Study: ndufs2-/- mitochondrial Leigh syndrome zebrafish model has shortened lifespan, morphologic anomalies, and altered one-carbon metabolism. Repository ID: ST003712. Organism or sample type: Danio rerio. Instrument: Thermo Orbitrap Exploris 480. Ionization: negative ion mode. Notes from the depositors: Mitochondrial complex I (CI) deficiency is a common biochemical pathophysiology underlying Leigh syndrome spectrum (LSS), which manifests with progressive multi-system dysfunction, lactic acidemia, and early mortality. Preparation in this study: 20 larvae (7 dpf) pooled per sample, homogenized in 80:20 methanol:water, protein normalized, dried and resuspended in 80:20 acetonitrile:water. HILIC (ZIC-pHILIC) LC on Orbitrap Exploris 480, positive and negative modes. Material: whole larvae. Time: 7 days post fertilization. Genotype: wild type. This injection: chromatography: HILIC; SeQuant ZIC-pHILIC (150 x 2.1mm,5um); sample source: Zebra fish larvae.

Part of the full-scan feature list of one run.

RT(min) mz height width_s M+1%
11.44 89.025 1.8e6 17 -
11.44 338.989 1.5e6 13 -
11.44 248.974 1.2e6 12 -
11.44 179.015 8.2e5 10 -
11.44 147.030 4.8e5 14 -
11.44 360.971 1.8e5 14 -
11.44 415.257 1.5e5 20 -
11.44 122.025 1.5e5 9 -
11.46 208.935 7.7e5 37 -
11.53 112.052 1.6e6 20 -
11.53 134.048 2.5e5 53 -
11.53 232.980 1.6e5 24 -
11.53 206.997 1.1e5 11 -
11.56 114.934 2.0e5 42 -
11.60 350.861 6.4e5 22 -
11.60 122.025 1.7e5 14 -
11.60 194.903 1.1e5 25 -
11.65 172.958 2.0e6 42 -
11.65 192.912 8.1e5 81 -
11.65 226.997 1.8e5 65 -
11.65 158.994 1.7e5 10 -
11.65 131.083 1.3e5 17 -
11.65 283.270 1.1e5 95 -
11.67 273.884 8.4e5 43 13
11.67 174.955 1.3e5 35 -
11.70 128.036 1.4e6 27 -
11.70 134.895 9.5e5 66 -
11.72 248.974 1.5e6 19 -
11.72 154.948 4.5e5 30 -
11.72 270.889 2.6e5 30 -
11.75 136.892 2.7e5 35 -
11.79 117.929 3.8e5 55 -
11.79 262.956 1.8e5 55 -
11.82 235.954 2.1e5 62 -
11.82 122.025 1.4e5 10 -
11.82 135.895 1.2e5 9 -
11.84 89.025 1.9e6 14 -
11.84 223.021 1.1e5 58 -
11.87 179.015 1.0e6 25 -
11.87 116.973 1.5e5 53 -
11.87 344.959 1.2e5 33 -
11.92 221.025 7.9e5 83 -
11.92 198.955 1.0e5 63 -
11.94 112.052 1.7e6 20 -
11.99 209.010 3.6e5 10 10
12.04 208.935 6.2e5 16 -
12.04 181.010 1.5e5 58 -
12.04 282.958 1.1e5 58 -
12.04 276.932 1.1e5 49 -
12.06 112.938 2.8e5 4 -
12.08 128.036 1.4e6 13 -
12.08 174.955 1.9e5 23 -
12.11 323.147 3.5e5 22 17
12.11 298.932 1.3e5 60 -
12.11 114.934 1.2e5 32 -
12.11 220.945 1.1e5 42 -
12.13 112.938 7.7e5 11 -
12.13 173.958 2.5e5 50 -
12.13 246.982 1.3e5 42 -
12.16 112.986 6.8e5 9 -
12.16 328.926 3.2e5 52 -
12.16 283.270 1.3e5 46 -
12.18 141.017 1.8e6 9 -
12.18 256.237 1.7e6 10 -
12.18 154.948 4.7e5 24 -
12.18 232.980 2.6e5 42 -
12.20 208.935 7.3e5 10 -
12.20 232.925 4.8e5 52 -
12.20 210.932 3.2e5 66 -
12.20 286.913 2.4e5 32 -
12.20 288.910 1.1e5 13 -
12.20 313.932 1.0e5 7 -
12.23 122.025 1.8e5 39 -
12.25 201.026 7.0e5 56 7
12.25 406.903 4.5e5 22 24
12.25 388.892 1.6e5 23 -
12.28 111.009 1.1e6 6 7
12.28 171.103 4.6e5 141 -
12.28 401.983 3.9e5 6 -
12.28 477.978 1.9e5 9 -
12.28 462.004 1.6e5 9 -
12.28 137.036 1.3e5 6 -
12.28 323.038 1.1e5 6 -
12.30 241.003 1.5e5 13 -
12.32 248.974 1.6e6 47 -
12.32 321.060 7.1e5 6 11
12.32 302.060 4.2e5 11 -
12.32 280.998 2.9e5 4 -
12.32 329.031 2.6e5 274 -
12.32 434.007 2.5e5 10 -
12.32 167.002 2.3e5 10 -
12.32 159.103 1.1e5 217 -
12.35 155.002 1.4e6 57 -
12.35 424.037 1.3e6 16 7
12.35 110.025 1.1e6 16 -
12.35 680.092 4.9e5 6 21
12.35 420.988 4.7e5 13 -
12.35 739.027 2.8e5 20 -
12.35 302.060 2.8e5 9 -
12.35 402.053 2.0e5 6 -
12.35 213.150 2.0e5 36 -
12.35 135.945 1.9e5 23 -
12.35 237.008 1.4e5 7 -
12.35 298.248 1.4e5 16 -
12.35 418.040 1.3e5 11 -
12.35 80.016 1.3e5 16 -
12.35 313.054 1.0e5 55 -
12.37 172.062 1.0e6 14 -
12.37 417.994 3.6e5 13 -
12.37 258.062 3.4e5 16 -
12.37 717.045 3.0e5 14 -
12.37 110.024 3.0e5 14 -
12.37 80.016 2.7e5 14 -
12.37 1028.149 2.7e5 9 -
12.37 1044.123 2.6e5 13 50
12.37 257.240 2.6e5 69 -
12.37 535.997 2.6e5 13 -
12.37 984.185 2.6e5 9 80
12.37 703.047 2.5e5 10 -
12.37 418.031 2.4e5 13 -
12.37 238.034 2.4e5 9 -
12.37 198.041 2.1e5 16 -
12.37 242.031 2.0e5 13 -
12.37 1000.159 1.8e5 7 -
12.37 344.021 1.3e5 10 -
12.37 227.166 1.2e5 100 -
12.37 401.977 1.0e5 9 -
12.39 112.052 2.0e6 13 -
12.39 128.036 2.0e6 19 8
12.39 685.097 1.9e6 13 27
12.39 701.071 1.4e6 16 30
12.39 723.053 7.4e5 19 27
12.39 343.048 7.3e5 19 23
12.39 665.091 7.1e5 10 33
12.39 440.009 6.1e5 11 -
12.39 687.073 5.9e5 11 24
12.39 380.030 5.8e5 13 -
12.39 502.014 5.7e5 14 -
12.39 707.079 5.4e5 19 26
12.39 362.019 4.8e5 14 -
12.39 1006.167 4.2e5 9 52
12.39 124.041 4.2e5 292 -
12.39 1022.141 3.8e5 9 53
12.39 328.049 3.7e5 16 -
12.39 303.050 3.7e5 10 -
12.39 423.040 3.3e5 14 34
12.39 665.079 2.5e5 7 -
12.39 586.218 2.2e5 10 -
12.39 226.777 2.0e5 14 -
12.39 441.985 1.8e5 10 -
12.39 270.216 1.7e5 19 -
12.39 709.055 1.5e5 16 -
12.39 687.061 1.4e5 7 -
12.39 242.221 1.4e5 289 -
12.39 214.073 1.3e5 13 -
12.39 1038.114 1.2e5 6 -
12.39 293.998 1.1e5 20 -
12.39 128.528 1.0e5 10 -
12.39 239.202 1.0e5 40 -
12.42 320.069 1.4e6 14 -
12.42 101.025 8.5e5 34 -
12.42 321.060 8.5e5 9 -
12.42 725.029 1.7e5 16 -
12.42 1066.105 1.6e5 11 -
12.42 501.018 1.6e5 13 -
12.42 271.229 1.6e5 192 -
12.42 109.041 1.5e5 43 -
12.42 740.031 1.3e5 17 -
12.42 233.031 1.2e5 27 -
12.42 91.030 1.1e5 30 -
12.42 365.030 1.1e5 17 -
12.42 167.072 1.1e5 16 -
12.44 320.058 1.0e6 17 -
12.44 254.982 6.3e5 11 -
12.44 159.528 6.0e5 11 -
12.44 302.047 5.4e5 13 -
12.44 294.994 4.5e5 24 -
12.44 362.031 3.8e5 13 -
12.44 173.009 3.3e5 24 -
12.44 320.051 2.5e5 11 -
12.44 372.971 2.3e5 19 -
12.44 142.051 1.7e5 139 -
12.44 118.993 1.1e5 23 -
12.47 253.218 5.5e5 62 -
12.47 193.024 3.5e5 14 -
12.47 425.040 1.8e5 16 -
12.47 173.065 1.1e5 11 -
12.49 89.025 1.8e6 39 -
12.49 380.001 5.7e5 24 15
12.49 745.035 2.2e5 16 -
12.49 440.022 1.9e5 24 -
12.49 767.017 1.7e5 9 -
12.49 729.061 1.5e5 7 -
12.49 398.040 1.1e5 13 -
12.49 685.085 1.0e5 16 -
12.51 179.015 1.5e6 40 -
12.51 112.986 8.7e5 62 -
12.51 761.009 2.1e5 20 -
12.51 462.004 2.0e5 10 -
12.51 477.978 1.9e5 10 -
12.51 417.957 1.4e5 24 -
12.51 461.991 1.4e5 14 -
12.51 782.991 1.4e5 14 -
12.54 364.027 6.3e5 24 -
12.54 257.240 2.0e5 126 -
12.54 483.986 1.9e5 16 -
12.54 424.048 1.1e5 9 -
12.54 323.038 1.1e5 6 -
12.56 196.977 1.3e6 9 -
12.56 221.025 1.1e6 50 -
12.56 269.249 5.5e5 98 -
12.56 285.272 2.6e5 122 -
12.56 386.009 1.7e5 21 -
12.56 499.960 1.5e5 11 -
12.56 395.975 1.4e5 24 -
12.56 311.169 1.3e5 113 -
12.56 198.955 1.1e5 126 -
12.56 336.899 1.0e5 7 -
12.56 158.989 1.0e5 148 -
12.58 89.025 1.8e6 7 -
12.58 272.884 1.3e6 7 -
12.58 158.083 1.1e5 40 -
12.61 172.958 1.5e6 7 -
12.61 149.010 3.0e5 37 -
12.63 208.065 1.3e5 88 -
12.66 196.903 1.9e5 39 -
12.68 227.102 4.2e5 22 11
12.68 166.055 2.4e5 253 -
12.68 313.187 1.7e5 13 -
12.70 272.884 1.5e6 9 -
12.70 145.099 1.2e6 16 8
12.70 208.935 9.5e5 42 -
12.70 195.906 6.9e5 37 13
12.70 154.948 5.9e5 115 -
12.70 241.218 5.1e5 11 -
12.70 210.932 3.7e5 72 -
12.70 286.913 2.9e5 55 -
12.70 192.912 2.8e5 37 -
12.70 273.884 2.7e5 17 17
12.70 350.861 2.5e5 12 20
12.70 235.954 2.2e5 93 -
12.70 319.064 1.8e5 13 -
12.70 196.905 1.8e5 16 -
12.70 209.935 1.2e5 22 -
12.73 96.970 1.0e6 19 -
12.73 232.925 6.6e5 35 -
12.73 226.997 1.8e5 43 -
12.73 288.910 1.2e5 32 -
12.73 276.932 1.0e5 99 -
12.75 89.025 1.8e6 10 -
12.75 293.177 3.5e5 233 20
12.75 327.182 1.3e5 105 -
12.75 233.925 1.2e5 79 -
12.75 181.010 1.2e5 121 -
12.75 292.892 1.1e5 13 -
12.75 176.057 1.1e5 85 -
12.78 155.002 1.2e6 16 3
12.82 201.026 5.5e5 9 -
12.85 254.221 1.2e5 214 -
12.90 201.026 5.9e5 9 -
12.90 220.945 1.1e5 19 -
12.97 126.905 1.0e5 142 -
12.99 257.972 3.2e5 17 10
12.99 122.025 1.5e5 12 -
12.99 169.087 1.3e5 26 -
12.99 178.015 1.0e5 16 -
13.02 134.048 2.1e5 116 -
13.02 262.956 1.6e5 118 -
13.04 270.008 4.5e5 16 11
13.04 426.023 1.8e5 16 -
13.04 527.962 1.2e5 13 -
13.06 505.980 4.8e5 14 12
13.06 252.487 2.9e5 14 -
13.06 255.197 1.1e5 88 -
13.09 313.932 1.5e5 27 -
13.09 164.036 1.2e5 76 -
13.11 101.025 8.9e5 114 -
13.11 174.955 2.0e5 49 -
13.14 89.025 1.9e6 76 -
13.14 99.009 3.0e5 80 -
13.16 253.218 5.0e5 83 -
13.16 309.172 1.7e5 241 -
13.16 271.082 1.0e5 22 -
13.18 255.108 6.9e5 19 9
13.21 131.083 2.3e5 17 -
13.21 369.199 1.2e5 13 -
13.21 231.064 1.1e5 20 -
13.23 238.892 3.8e5 16 -
13.23 236.106 1.1e5 125 -
13.25 337.112 1.1e5 20 -
13.28 137.004 4.3e5 102 -
13.33 112.052 1.5e6 34 -
13.33 128.036 1.3e6 20 -
13.33 155.002 1.1e6 34 -
13.33 232.980 3.0e5 112 -
13.38 201.026 6.4e5 66 -
13.38 241.218 5.7e5 40 -
13.38 246.982 1.1e5 118 -
13.40 112.986 6.9e5 10 -
13.40 121.030 4.4e5 6 -
13.45 248.974 9.2e5 16 -
13.49 449.106 1.4e5 19 -
13.52 223.021 1.5e5 122 -
13.54 224.166 1.3e5 114 -
13.57 155.002 1.1e6 42 -
13.57 173.958 3.0e5 114 -
13.59 156.991 8.7e5 108 -
13.61 241.218 5.1e5 14 -
13.66 99.007 5.6e5 141 -
13.69 122.025 1.6e5 19 -
13.73 128.036 1.5e6 66 -
13.73 248.974 8.1e5 14 -
13.73 98.967 1.4e5 19 -
13.76 147.030 1.9e5 13 -
13.78 283.029 1.0e5 59 -
13.88 142.021 1.0e5 124 -
13.90 272.884 7.7e5 40 -
13.90 248.974 7.6e5 37 -
13.90 141.020 1.2e5 70 -
13.95 172.971 1.7e5 115 -
13.97 154.960 1.2e5 95 -
14.02 214.981 3.5e5 109 -
14.02 122.025 1.6e5 17 -
14.02 147.030 1.5e5 16 -
14.09 250.948 2.6e5 106 -
14.12 370.882 1.4e5 103 -
14.16 201.026 6.2e5 10 -
14.16 328.926 5.0e5 105 -
14.16 119.035 3.9e5 10 -
14.19 191.020 2.0e6 25 -
14.19 241.218 5.3e5 19 -
14.19 292.959 2.7e5 99 -
14.19 352.926 1.3e5 35 -
14.21 255.238 1.1e5 119 -
14.26 112.052 1.5e6 27 -
14.26 117.020 7.0e5 20 -
14.26 208.935 5.5e5 10 -
14.26 137.004 5.4e5 50 -
14.26 99.009 2.6e5 9 -
14.26 174.955 1.4e5 22 -
14.28 147.030 1.6e5 19 -
14.31 241.218 5.5e5 9 -
14.31 269.249 5.3e5 26 -
14.31 122.025 1.6e5 14 -
14.31 370.936 1.1e5 65 -
14.33 407.903 1.1e5 103 -
14.36 94.993 1.5e5 75 -
14.36 263.036 1.4e5 88 -
14.38 208.935 4.9e5 10 -
14.38 99.009 2.2e5 12 -
14.40 89.025 2.0e6 22 -
14.40 151.062 4.2e5 193 -
14.40 222.029 1.3e5 82 -
14.43 116.929 5.3e5 7 -
14.43 270.102 2.6e5 256 -
14.43 388.892 1.9e5 106 -
14.43 116.973 1.6e5 83 -
14.43 299.003 1.2e5 75 -
14.45 119.035 3.9e5 14 -
